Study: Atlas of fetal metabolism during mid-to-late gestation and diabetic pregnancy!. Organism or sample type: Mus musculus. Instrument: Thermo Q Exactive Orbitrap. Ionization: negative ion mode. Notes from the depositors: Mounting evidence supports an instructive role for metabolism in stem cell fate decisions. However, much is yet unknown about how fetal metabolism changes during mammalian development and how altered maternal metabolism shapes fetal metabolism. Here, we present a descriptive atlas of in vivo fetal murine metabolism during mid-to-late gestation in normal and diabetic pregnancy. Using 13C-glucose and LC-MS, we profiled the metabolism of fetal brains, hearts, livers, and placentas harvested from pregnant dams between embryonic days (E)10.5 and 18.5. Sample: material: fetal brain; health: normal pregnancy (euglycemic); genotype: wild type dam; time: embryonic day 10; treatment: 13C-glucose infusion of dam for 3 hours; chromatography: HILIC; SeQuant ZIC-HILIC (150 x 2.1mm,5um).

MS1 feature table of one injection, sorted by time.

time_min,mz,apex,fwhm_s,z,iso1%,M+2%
18.77,182.9208,5.2e4,37,-,-,-
18.77,72.9725,5.0e4,38,-,-,-
18.77,285.8727,4.9e4,31,-,-,-
18.77,588.6958,4.9e4,24,-,-,-
18.77,670.6782,3.5e4,24,-,-,-
18.77,182.9951,2.7e4,17,-,-,-
18.83,426.8044,2.4e5,24,-,-,-
18.83,269.8781,1.8e5,27,-,-,-
18.83,548.7418,1.6e5,24,-,-,-
18.83,138.9565,1.3e5,24,-,-,-
18.83,504.7521,1.3e5,24,-,-,-
18.83,586.6968,1.1e5,27,-,-,-
18.83,204.9417,1.0e5,24,-,-,-
18.83,138.9449,9.7e4,31,-,-,-
18.83,488.8042,8.9e4,27,-,-,-
18.83,106.9918,8.6e4,34,-,-,-
18.83,138.9231,8.4e4,24,-,-,-
18.83,325.8437,6.7e4,21,-,-,-
18.83,240.8938,6.0e4,27,-,-,-
18.83,100.9627,5.7e4,34,-,-,-
18.83,604.6689,5.6e4,21,-,-,-
18.83,686.6521,5.6e4,27,-,-,-
18.83,391.8153,5.5e4,17,-,-,-
18.83,138.9323,5.3e4,27,-,-,-
18.83,280.8476,5.0e4,24,-,-,-
18.83,550.7396,4.7e4,24,-,-,-
18.83,138.9893,4.6e4,27,-,-,-
18.83,166.9343,4.5e4,34,-,-,-
18.83,648.6968,4.0e4,24,-,-,-
18.83,407.7886,4.0e4,21,-,-,-
18.83,130.9731,3.7e4,34,-,-,-
18.83,179.9085,3.4e4,31,-,-,-
18.83,642.6629,3.0e4,27,-,-,-
18.83,176.9367,3.0e4,41,-,-,-
18.83,115.0146,2.7e4,41,-,-,-
18.83,95.9736,2.4e4,31,-,-,-
18.89,116.9709,2.8e5,31,-,-,-
18.89,382.8408,2.7e5,24,-,-,-
18.89,203.9061,2.0e5,27,-,-,-
18.89,285.8518,2.0e5,27,-,-,-
18.89,116.9619,1.9e5,38,-,-,-
18.89,466.7577,1.8e5,24,-,-,-
18.89,482.7316,1.7e5,27,-,-,-
18.89,564.7151,1.7e5,24,-,-,-
18.89,504.7783,1.6e5,24,-,-,-
18.89,360.8331,1.4e5,27,-,-,-
18.89,194.9057,1.4e5,31,-,-,-
18.89,542.7334,1.1e5,27,-,-,-
18.89,98.9467,1.1e5,31,-,-,-
18.89,406.8203,1.0e5,27,-,-,-
18.89,116.9461,1.0e5,24,-,-,-
18.89,444.7760,1.0e5,24,-,-,-
18.89,602.6709,9.9e4,34,-,-,-
18.89,376.8072,9.8e4,21,-,-,-
18.89,360.8590,9.4e4,24,-,-,-
18.89,72.9747,9.3e4,17,-,-,-
18.89,520.7257,8.9e4,24,-,-,-
18.89,134.9680,8.8e4,41,-,-,-
18.89,116.9610,8.8e4,48,-,-,-
18.89,160.9701,8.7e4,27,-,-,-
18.89,232.9031,8.5e4,41,-,-,-
18.89,174.9219,7.9e4,27,-,-,-
18.89,301.8256,7.9e4,24,-,-,-
18.89,224.8814,7.5e4,31,-,-,-
18.89,526.7594,7.5e4,21,-,-,-
18.89,138.9439,7.2e4,34,-,-,-
18.89,116.9646,6.9e4,31,-,-,-
18.89,160.9542,6.9e4,31,-,-,-
18.89,618.6441,6.5e4,34,-,-,-
18.89,664.6699,6.4e4,31,-,-,-
18.89,566.7140,6.3e4,27,-,-,-
18.89,620.7072,6.2e4,27,-,-,-
18.89,182.9376,6.0e4,34,-,-,-
18.89,582.6877,5.8e4,41,-,-,-
18.89,298.8742,5.7e4,31,-,-,-
18.89,604.7335,5.7e4,21,-,-,-
18.89,236.8715,5.6e4,24,-,-,-
18.89,236.8985,5.5e4,24,-,-,-
18.89,384.8388,5.4e4,27,-,-,-
18.89,154.9339,5.4e4,24,-,-,-
18.89,506.7757,5.1e4,24,-,-,-
18.89,626.7149,4.9e4,24,-,-,-
18.89,341.8176,4.7e4,24,-,-,-
18.89,181.9452,4.7e4,34,-,-,-
18.89,287.8500,4.5e4,27,-,-,-
18.89,97.9630,4.4e4,27,-,-,-
18.89,202.8993,4.2e4,27,-,-,-
18.89,498.7698,4.1e4,17,-,-,-
18.89,362.7928,4.0e4,21,-,-,-
18.89,702.6264,4.0e4,34,-,-,-
18.89,522.7236,3.6e4,38,-,-,-
18.89,112.9603,3.5e4,14,-,-,-
18.89,538.6976,3.3e4,24,-,-,-
18.89,724.6076,3.2e4,34,-,-,-
18.89,346.8189,3.1e4,21,-,-,-
18.89,150.9449,2.7e4,27,-,-,-
18.89,95.9939,2.5e4,27,-,-,-
18.89,380.8195,2.5e4,73,-,-,-
18.89,620.6428,2.4e4,45,-,-,-
18.89,74.9721,2.1e4,38,-,-,-
